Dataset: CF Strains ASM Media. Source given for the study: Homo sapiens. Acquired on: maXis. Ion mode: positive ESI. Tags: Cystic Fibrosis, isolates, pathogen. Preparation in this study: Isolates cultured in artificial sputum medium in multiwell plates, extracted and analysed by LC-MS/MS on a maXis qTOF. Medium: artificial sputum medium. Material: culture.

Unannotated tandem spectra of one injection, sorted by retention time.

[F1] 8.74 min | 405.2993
182.087 (999), 184.078 (752), 202.164 (489), 264.270 (489), 200.064 (392), 369.311 (381), 122.977 (370), 147.082 (365), 292.152 (349), 257.103 (333), 279.185 (333), 294.215 (311), 175.154 (306), 280.788 (306), 96.080 (301), 167.152 (301), 403.186 (301), 371.269 (290)

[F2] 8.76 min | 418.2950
418.296 (999), 306.165 (425), 184.074 (395), 125.003 (201), 211.137 (154), 122.066 (139), 110.062 (135), 191.132 (135), 271.182 (135), 123.083 (126), 178.174 (126), 345.241 (124), 198.006 (122), 141.092 (120), 359.299 (120), 306.208 (113), 307.172 (113), 146.839 (111)

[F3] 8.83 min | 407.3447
407.344 (999), 184.076 (546), 264.269 (357), 182.088 (162), 121.087 (135), 170.998 (128), 210.109 (124), 125.002 (117), 81.072 (107), 293.134 (107), 265.278 (106), 134.103 (104), 322.231 (102), 389.364 (100), 109.101 (99), 166.049 (95), 387.291 (95), 97.065 (94)

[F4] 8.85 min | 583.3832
421.259 (999), 357.188 (660), 583.383 (592), 335.203 (543), 437.326 (440), 397.369 (437), 422.260 (402), 184.074 (388), 521.285 (369), 317.188 (287), 289.189 (284), 283.267 (282), 322.166 (275), 385.227 (261), 239.165 (254), 398.376 (249), 264.272 (245), 392.260 (245)

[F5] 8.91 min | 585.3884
421.259 (999), 585.389 (745), 422.257 (654), 317.185 (554), 235.132 (524), 543.345 (430), 583.448 (394), 293.176 (390), 583.384 (348), 237.118 (330), 263.134 (324), 335.198 (306), 397.370 (288), 260.129 (263), 528.329 (263), 281.144 (260), 437.328 (254), 332.188 (251)

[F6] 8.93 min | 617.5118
617.511 (999), 540.007 (171), 506.276 (161), 554.396 (140), 615.585 (121), 446.254 (106), 615.460 (97), 293.178 (92), 365.196 (91), 456.006 (91), 268.996 (90), 555.409 (88), 129.093 (87), 413.983 (83), 558.020 (82), 211.063 (77), 184.074 (75), 221.083 (74)

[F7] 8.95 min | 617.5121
617.513 (999), 365.200 (145), 540.012 (131), 391.285 (103), 615.583 (88), 264.264 (86), 270.100 (77), 301.206 (71), 580.530 (71), 558.013 (64), 559.375 (63), 312.147 (60), 518.799 (55), 392.280 (55), 558.376 (55), 212.059 (51), 306.177 (51), 427.239 (49)

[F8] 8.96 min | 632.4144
632.414 (999), 572.390 (302), 460.270 (197), 520.291 (159), 308.148 (99), 629.422 (98), 251.091 (95), 521.287 (93), 573.396 (88), 461.274 (79), 277.215 (76), 630.390 (69), 378.253 (68), 377.247 (66), 575.346 (66), 262.142 (66), 290.141 (64), 576.390 (59)

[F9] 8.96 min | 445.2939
445.293 (999), 389.233 (306), 333.167 (275), 86.096 (261), 283.255 (192), 241.194 (143), 242.285 (143), 118.086 (139), 257.256 (135), 159.117 (128), 177.082 (126), 193.066 (124), 333.254 (116), 105.073 (110), 443.334 (108), 143.083 (106), 390.231 (104), 217.158 (100)

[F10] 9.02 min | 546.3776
546.376 (999), 434.251 (435), 437.215 (371), 432.236 (238), 225.077 (228), 320.117 (152), 378.227 (140), 490.320 (133), 489.340 (128), 435.252 (113), 133.103 (107), 388.245 (104), 217.124 (102), 302.109 (99), 399.088 (99), 489.313 (99), 541.235 (99), 134.165 (98)

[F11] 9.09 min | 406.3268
264.269 (999), 360.322 (813), 183.089 (690), 333.326 (669), 184.078 (659), 226.154 (659), 349.257 (659), 240.003 (638), 310.997 (628), 121.103 (608), 355.311 (608), 349.207 (587), 85.942 (567), 148.127 (567), 193.118 (567), 363.266 (567), 251.123 (556), 295.156 (546)

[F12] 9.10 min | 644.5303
644.527 (999), 280.171 (616), 323.113 (595), 264.267 (580), 237.114 (461), 260.165 (461), 641.500 (424), 534.303 (409), 300.215 (399), 118.088 (393), 586.408 (393), 628.419 (393), 203.149 (383), 111.080 (373), 217.093 (373), 177.161 (347), 137.044 (342), 416.176 (342)

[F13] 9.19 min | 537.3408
537.338 (999), 236.129 (521), 237.129 (281), 254.137 (263), 408.277 (246), 213.076 (228), 282.287 (213), 208.137 (201), 195.071 (200), 425.212 (191), 250.146 (188), 278.143 (186), 296.147 (161), 175.041 (155), 256.262 (155), 190.124 (150), 272.152 (138), 477.325 (138)

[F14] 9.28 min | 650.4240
590.402 (999), 264.270 (984), 650.423 (752), 456.293 (457), 591.416 (417), 568.421 (337), 282.279 (309), 344.173 (295), 284.150 (255), 478.280 (255), 281.168 (233), 438.280 (193), 592.411 (184), 265.278 (156), 458.299 (151), 528.336 (146), 457.293 (144), 569.434 (140)

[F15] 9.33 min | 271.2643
147.067 (999), 186.055 (903), 175.064 (890), 188.073 (588), 119.019 (338), 184.077 (319), 101.063 (274), 116.918 (274), 175.119 (274), 173.045 (260), 146.065 (255), 166.990 (255), 117.056 (251), 147.086 (242), 187.062 (237), 199.058 (237), 240.111 (237), 132.082 (233)

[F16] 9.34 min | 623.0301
264.268 (999), 540.004 (707), 477.988 (587), 623.035 (582), 413.982 (548), 558.017 (505), 475.999 (491), 265.276 (428), 455.988 (323), 290.001 (304), 333.954 (252), 279.136 (247), 340.174 (247), 452.294 (244), 393.973 (236), 298.164 (230), 335.977 (227), 291.948 (224)

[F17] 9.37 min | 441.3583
441.355 (999), 120.084 (226), 384.334 (187), 145.007 (116), 120.058 (111), 85.029 (101), 124.123 (101), 142.117 (99), 281.958 (99), 381.372 (99), 109.103 (97), 212.160 (94), 326.303 (94), 145.066 (87), 407.155 (87), 153.087 (86), 139.035 (83), 95.087 (81)

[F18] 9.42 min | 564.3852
564.386 (999), 370.261 (801), 392.240 (572), 258.131 (529), 504.365 (489), 371.257 (430), 482.383 (421), 325.257 (393), 483.379 (350), 349.252 (312), 310.314 (306), 190.127 (272), 562.344 (272), 561.322 (260), 240.123 (241), 290.137 (232), 299.312 (223), 283.287 (220)

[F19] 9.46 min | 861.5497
415.176 (999), 471.238 (942), 527.303 (738), 472.241 (635), 581.234 (499), 184.074 (424), 528.304 (409), 675.344 (322), 283.017 (304), 564.221 (299), 731.415 (296), 416.183 (243), 619.291 (236), 563.229 (231), 149.061 (228), 603.541 (219), 163.114 (211), 582.243 (200)

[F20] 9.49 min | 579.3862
579.384 (999), 577.372 (774), 465.248 (511), 467.253 (436), 355.140 (218), 519.377 (211), 577.509 (195), 521.302 (192), 170.053 (188), 125.059 (181), 110.120 (176), 539.318 (169), 382.179 (166), 353.118 (164), 577.551 (155), 501.188 (145), 567.390 (145), 419.255 (143)

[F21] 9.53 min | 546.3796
546.378 (999), 183.068 (514), 165.056 (385), 185.081 (336), 489.310 (235), 434.256 (193), 437.215 (190), 376.184 (169), 530.518 (169), 227.096 (165), 544.362 (165), 181.086 (158), 360.180 (143), 248.141 (134), 249.118 (130), 135.051 (129), 264.043 (129), 433.238 (127)

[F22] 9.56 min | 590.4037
590.406 (999), 177.090 (252), 309.209 (178), 309.328 (170), 315.162 (129), 310.309 (124), 588.544 (119), 135.122 (110), 427.271 (110), 478.278 (110), 311.295 (107), 235.150 (104), 517.767 (104), 191.121 (99), 193.121 (96), 125.069 (94), 325.329 (94), 506.386 (94)

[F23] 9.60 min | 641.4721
280.156 (999), 234.152 (635), 262.147 (340), 477.323 (291), 281.159 (256), 207.144 (207), 278.141 (163), 235.154 (150), 639.484 (145), 264.266 (136), 260.135 (134), 283.118 (127), 263.152 (125), 280.200 (119), 320.154 (115), 639.428 (110), 322.163 (109), 340.290 (109)

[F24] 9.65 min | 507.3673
507.365 (999), 251.128 (134), 195.101 (127), 313.278 (115), 166.174 (105), 280.271 (98), 135.118 (97), 107.090 (96), 123.118 (96), 141.053 (94), 209.134 (89), 297.305 (89), 137.138 (86), 168.138 (86), 249.171 (86), 336.287 (86), 505.365 (85), 229.149 (83)

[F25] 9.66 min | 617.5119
617.508 (999), 317.188 (609), 615.578 (365), 540.011 (272), 335.198 (269), 289.190 (256), 615.452 (151), 188.006 (146), 125.993 (132), 476.005 (132), 237.109 (128), 305.123 (128), 310.210 (125), 331.956 (125), 336.210 (125), 359.298 (123), 508.410 (123), 271.161 (121)

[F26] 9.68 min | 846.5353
846.531 (999), 184.073 (639), 844.521 (356), 661.622 (216), 843.550 (177), 784.517 (130), 614.372 (127), 371.261 (121), 662.608 (113), 807.990 (113), 348.161 (106), 791.514 (105), 245.230 (103), 521.310 (103), 783.521 (103), 98.993 (100), 577.368 (100), 340.312 (98)

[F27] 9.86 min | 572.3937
572.394 (999), 248.128 (463), 400.247 (330), 460.268 (311), 202.123 (194), 266.143 (173), 512.369 (159), 149.059 (139), 349.173 (139), 177.088 (130), 251.127 (128), 401.250 (112), 345.173 (104), 461.274 (104), 175.112 (97), 288.123 (93), 513.378 (89), 570.429 (89)

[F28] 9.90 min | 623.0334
264.268 (999), 623.029 (585), 540.004 (494), 278.142 (387), 477.991 (360), 510.307 (272), 393.975 (225), 338.160 (211), 620.403 (200), 288.197 (197), 558.027 (195), 476.000 (189), 283.296 (184), 398.185 (171), 457.986 (171), 413.979 (169), 282.278 (166), 125.990 (163)

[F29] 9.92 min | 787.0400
184.076 (999), 186.126 (246), 783.566 (189), 784.574 (167), 244.168 (129), 605.552 (120), 118.099 (112), 787.040 (96), 185.078 (91), 313.197 (88), 603.527 (86), 291.216 (83), 137.080 (78), 175.132 (78), 687.647 (77), 215.148 (74), 644.624 (69), 785.501 (69)

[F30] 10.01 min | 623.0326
623.030 (999), 264.270 (760), 540.008 (537), 558.022 (358), 477.987 (317), 415.979 (243), 252.275 (229), 282.281 (215), 265.272 (184), 331.963 (182), 619.438 (182), 476.004 (132), 283.289 (127), 217.123 (126), 620.379 (126), 309.283 (118), 556.088 (117), 393.977 (116)

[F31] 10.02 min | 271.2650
175.065 (999), 186.056 (467), 146.061 (190), 172.086 (150), 186.082 (141), 207.063 (127), 145.057 (121), 158.059 (119), 202.102 (119), 109.100 (116), 129.056 (107), 148.094 (105), 147.076 (103), 104.048 (96), 172.175 (96), 203.092 (96), 115.039 (94), 160.036 (92)

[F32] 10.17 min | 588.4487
213.077 (999), 177.088 (922), 479.263 (906), 335.217 (547), 193.051 (513), 531.371 (470), 211.062 (462), 193.119 (420), 309.205 (367), 195.066 (365), 391.288 (293), 194.056 (291), 419.241 (281), 337.235 (280), 214.080 (248), 194.124 (244), 178.091 (208), 307.123 (204)

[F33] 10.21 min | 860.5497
860.549 (999), 858.533 (175), 857.573 (159), 415.167 (113), 771.735 (101), 856.562 (91), 603.519 (88), 676.608 (85), 265.017 (74), 623.537 (72), 283.017 (70), 378.194 (70), 113.073 (68), 584.233 (68), 587.370 (68), 325.157 (67), 247.971 (65), 495.261 (65)

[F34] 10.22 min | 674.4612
674.458 (999), 293.174 (713), 294.135 (370), 250.142 (345), 208.137 (262), 335.222 (238), 391.303 (211), 295.130 (203), 421.262 (202), 276.120 (200), 610.462 (194), 671.476 (191), 294.170 (183), 383.233 (178), 361.233 (158), 477.315 (154), 350.193 (145), 170.059 (141)

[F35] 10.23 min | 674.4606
674.460 (999), 293.173 (284), 294.134 (269), 237.111 (196), 295.139 (196), 421.257 (178), 292.122 (169), 157.127 (148), 391.277 (142), 209.113 (132), 396.282 (132), 671.480 (129), 237.150 (127), 294.181 (124), 652.959 (121), 254.149 (118), 108.088 (112), 153.062 (112)

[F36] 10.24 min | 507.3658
507.365 (999), 395.243 (347), 282.275 (222), 505.346 (211), 393.226 (200), 254.249 (174), 184.110 (162), 102.091 (156), 251.202 (151), 109.105 (147), 363.337 (145), 275.173 (142), 399.267 (142), 396.241 (134), 394.235 (131), 426.799 (131), 116.148 (127), 281.086 (127)

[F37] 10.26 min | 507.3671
507.366 (999), 395.241 (249), 137.138 (115), 505.348 (112), 97.071 (98), 217.091 (98), 322.310 (98), 447.403 (98), 283.183 (97), 280.251 (95), 166.036 (92), 196.186 (91), 222.104 (91), 282.255 (91), 184.893 (89), 447.332 (89), 505.425 (89), 359.381 (88)

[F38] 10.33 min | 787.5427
184.074 (999), 787.539 (613), 727.522 (263), 728.520 (143), 705.538 (100), 706.533 (94), 706.569 (78), 120.968 (70), 295.170 (67), 784.570 (62), 617.511 (60), 169.173 (59), 185.077 (53), 747.492 (52), 726.493 (48), 689.646 (48), 166.126 (47), 147.101 (45)

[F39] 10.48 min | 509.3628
509.362 (999), 397.236 (157), 299.300 (141), 401.392 (141), 426.817 (136), 354.308 (129), 300.285 (127), 283.175 (125), 462.382 (122), 177.117 (120), 257.158 (120), 413.335 (115), 133.101 (113), 363.789 (110), 422.352 (110), 310.343 (106), 449.264 (106), 233.189 (103)

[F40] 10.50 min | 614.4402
614.440 (999), 502.314 (254), 239.090 (211), 352.309 (180), 503.321 (172), 612.478 (166), 295.150 (160), 390.204 (148), 369.364 (137), 171.139 (135), 107.088 (133), 314.316 (127), 309.216 (125), 179.040 (123), 310.326 (123), 267.102 (121), 197.089 (117), 563.468 (117)

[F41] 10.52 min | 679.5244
391.259 (999), 677.405 (529), 679.527 (352), 353.204 (267), 392.262 (223), 466.343 (223), 465.334 (221), 467.340 (176), 409.267 (172), 655.419 (149), 437.341 (147), 631.411 (137), 325.210 (135), 595.467 (135), 264.328 (134), 624.483 (134), 483.341 (130), 58.985 (128)

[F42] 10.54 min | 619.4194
619.417 (999), 540.008 (344), 264.271 (342), 617.515 (294), 507.297 (211), 560.412 (178), 558.016 (140), 284.272 (126), 124.090 (123), 512.015 (116), 198.112 (115), 241.113 (113), 247.189 (113), 563.344 (113), 332.981 (110), 434.231 (110), 353.956 (106), 455.987 (106)

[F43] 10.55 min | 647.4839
647.477 (999), 264.268 (716), 262.250 (354), 261.189 (262), 282.278 (253), 265.274 (244), 644.498 (230), 313.272 (219), 631.610 (219), 346.267 (200), 599.607 (193), 645.478 (193), 607.388 (186), 630.613 (186), 535.327 (184), 252.272 (161), 194.128 (157), 354.214 (154)

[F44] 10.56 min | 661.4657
661.462 (999), 264.268 (179), 405.225 (155), 490.357 (150), 489.356 (134), 495.267 (134), 195.103 (94), 265.275 (93), 552.355 (92), 109.102 (87), 659.437 (76), 383.248 (74), 490.441 (72), 589.491 (72), 508.450 (70), 135.115 (67), 138.094 (67), 192.172 (67)

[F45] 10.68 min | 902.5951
902.595 (999), 900.574 (199), 87.041 (173), 704.493 (149), 215.153 (147), 406.187 (147), 262.122 (141), 738.547 (141), 199.160 (132), 240.204 (132), 417.329 (130), 407.182 (128), 479.271 (125), 842.576 (123), 900.689 (123), 111.044 (121), 838.036 (119), 491.309 (115)

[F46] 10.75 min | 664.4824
664.482 (999), 662.498 (778), 552.354 (604), 265.281 (217), 380.213 (204), 264.270 (193), 436.282 (180), 438.254 (157), 381.221 (154), 523.475 (148), 336.211 (145), 252.273 (142), 440.230 (128), 492.340 (128), 97.113 (119), 551.380 (116), 661.476 (112), 648.628 (109)

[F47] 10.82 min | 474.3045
210.060 (999), 474.301 (297), 472.333 (230), 211.062 (198), 471.333 (170), 458.410 (112), 209.954 (107), 309.283 (102), 212.054 (92), 251.057 (91), 155.011 (88), 190.032 (88), 470.349 (86), 208.083 (84), 425.281 (83), 120.044 (81), 94.062 (78), 81.069 (76)

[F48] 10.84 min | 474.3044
210.061 (999), 474.304 (479), 190.032 (426), 471.327 (412), 120.045 (148), 211.063 (146), 91.058 (140), 107.088 (138), 415.350 (136), 95.087 (132), 231.108 (132), 289.149 (128), 91.020 (120), 295.225 (118), 285.259 (116), 404.327 (114), 472.375 (112), 212.055 (110)

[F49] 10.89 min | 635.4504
635.452 (999), 633.434 (625), 264.271 (249), 521.311 (199), 523.326 (174), 522.313 (126), 250.250 (113), 265.271 (104), 282.279 (71), 632.412 (61), 409.187 (55), 252.267 (48), 577.370 (46), 337.279 (45), 468.261 (45), 133.085 (44), 353.362 (40), 525.334 (37)

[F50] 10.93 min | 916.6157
916.618 (999), 914.598 (183), 379.191 (177), 378.185 (170), 247.130 (149), 115.082 (129), 856.592 (127), 246.999 (122), 152.112 (111), 265.176 (111), 147.118 (109), 189.077 (107), 551.519 (107), 855.597 (107), 231.159 (104), 333.190 (104), 361.174 (104), 774.467 (104)

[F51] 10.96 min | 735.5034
735.502 (999), 184.075 (390), 239.093 (372), 733.489 (256), 731.522 (120), 193.085 (108), 732.532 (102), 257.106 (79), 675.479 (77), 195.107 (77), 221.083 (74), 164.008 (66), 279.089 (64), 237.078 (61), 185.074 (51), 623.372 (47), 204.151 (47), 673.478 (47)

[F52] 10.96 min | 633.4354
633.433 (999), 264.269 (625), 521.309 (621), 631.469 (261), 523.326 (252), 282.277 (219), 265.277 (214), 631.502 (214), 250.247 (210), 631.446 (199), 630.492 (175), 213.802 (166), 409.183 (166), 223.056 (159), 631.395 (159), 111.124 (153), 227.127 (150), 290.148 (141)

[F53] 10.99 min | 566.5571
264.270 (999), 282.279 (828), 310.313 (648), 311.313 (254), 265.272 (247), 283.281 (222), 252.271 (213), 299.308 (120), 281.295 (111), 284.291 (104), 327.337 (98), 96.084 (80), 77.078 (79), 313.386 (79), 80.947 (78), 254.284 (78), 236.244 (77), 309.327 (77)

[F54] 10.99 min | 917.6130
917.618 (999), 915.640 (469), 321.130 (275), 914.663 (188), 617.397 (177), 131.034 (150), 378.194 (145), 249.291 (143), 914.603 (143), 342.160 (139), 158.964 (136), 417.240 (132), 159.140 (130), 175.133 (130), 572.317 (125), 381.155 (123), 259.182 (121), 565.338 (121)

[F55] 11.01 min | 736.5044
736.507 (999), 184.074 (859), 733.485 (712), 239.096 (394), 734.498 (383), 563.342 (262), 164.010 (243), 193.085 (218), 732.532 (211), 295.088 (203), 676.476 (203), 279.087 (195), 221.080 (186), 675.466 (182), 599.504 (180), 647.430 (176), 492.345 (163), 641.508 (163)

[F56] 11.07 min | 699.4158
699.415 (999), 184.074 (153), 642.496 (36), 631.503 (35), 605.539 (33), 697.579 (31), 173.163 (28), 381.364 (27), 530.848 (26), 203.132 (24), 641.507 (24), 684.332 (23), 264.267 (23), 574.963 (23), 678.443 (22), 237.157 (21), 195.171 (21), 267.189 (21)

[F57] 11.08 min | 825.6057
352.177 (999), 334.166 (606), 260.168 (261), 306.169 (230), 769.530 (228), 477.308 (210), 333.165 (205), 355.142 (201), 350.166 (197), 353.177 (185), 821.543 (173), 822.532 (167), 288.156 (165), 395.238 (154), 335.180 (144), 770.560 (138), 465.308 (136), 651.289 (134)

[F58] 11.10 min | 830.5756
830.576 (999), 334.166 (99), 828.554 (98), 770.548 (78), 658.439 (60), 353.182 (59), 771.543 (51), 718.443 (37), 332.151 (35), 352.172 (35), 828.660 (35), 295.118 (33), 719.448 (32), 125.073 (30), 184.076 (28), 288.167 (28), 212.806 (26), 297.134 (26)

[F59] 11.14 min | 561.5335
559.516 (999), 325.323 (916), 310.315 (409), 559.389 (396), 264.274 (307), 561.527 (307), 306.279 (245), 280.263 (219), 327.338 (207), 328.338 (205), 457.274 (202), 309.300 (196), 336.333 (181), 308.297 (175), 399.236 (151), 282.279 (145), 94.061 (134), 113.096 (134)

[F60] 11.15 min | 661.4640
661.466 (999), 477.321 (403), 549.346 (189), 495.270 (181), 659.512 (168), 395.203 (165), 379.198 (157), 295.194 (146), 603.453 (146), 189.862 (141), 297.271 (141), 420.340 (139), 297.215 (135), 550.345 (133), 587.544 (133), 628.247 (133), 658.506 (133), 136.065 (131)
